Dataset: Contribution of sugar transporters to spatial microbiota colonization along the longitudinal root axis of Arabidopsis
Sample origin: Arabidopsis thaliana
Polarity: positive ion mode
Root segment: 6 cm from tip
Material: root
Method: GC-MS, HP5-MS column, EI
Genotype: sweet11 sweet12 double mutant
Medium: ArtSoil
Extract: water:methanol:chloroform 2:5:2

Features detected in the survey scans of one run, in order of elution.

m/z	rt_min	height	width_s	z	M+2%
216.0	5.45	4.8e3	1	-	-
93.0	5.45	3.5e3	2	-	-
101.0	5.50	5.8e3	9	-	-
144.0	5.50	5.2e3	8	-	-
158.0	5.50	2.0e3	5	-	-
170.0	5.51	1.8e3	1	-	-
155.0	5.52	8.4e3	1	1	8
81.0	5.52	6.6e3	2	-	-
161.0	5.52	3.1e3	2	-	-
89.0	5.52	4.5e3	3	-	-
235.1	5.52	3.7e3	1	1	13
142.0	5.52	1.5e3	2	-	-
110.9	5.52	1.4e3	3	-	-
117.0	5.53	7.1e3	2	-	-
128.0	5.57	4.9e3	2	-	-
83.0	5.57	1.5e3	6	-	-
251.0	5.57	1.3e3	1	-	-
95.0	5.59	1.3e3	2	-	-
84.1	5.60	2.7e3	3	-	-
146.1	5.62	3.7e3	5	-	-
144.0	5.62	2.1e3	2	-	-
115.9	5.62	1.6e3	2	-	-
265.0	5.63	4.4e3	1	1	-
192.9	5.63	2.0e3	2	-	-
129.1	5.63	1.7e3	4	-	-
248.9	5.63	3.2e3	1	1	-
266.9	5.63	1.4e3	1	-	-
307.0	5.64	4.2e3	1	1	-
252.9	5.64	2.0e3	2	1	-
89.0	5.66	3.9e3	2	-	-
204.0	5.66	1.5e3	2	-	-
104.0	5.67	4.3e3	2	-	-
159.9	5.71	1.7e3	2	-	-
167.0	5.72	4.2e3	1	-	-
155.0	5.72	3.8e3	1	1	19
137.0	5.72	2.1e3	2	-	-
163.0	5.72	3.4e3	1	1	17
220.0	5.72	2.6e3	1	-	-
274.0	5.72	2.2e3	2	1	-
212.0	5.72	1.8e3	2	-	-
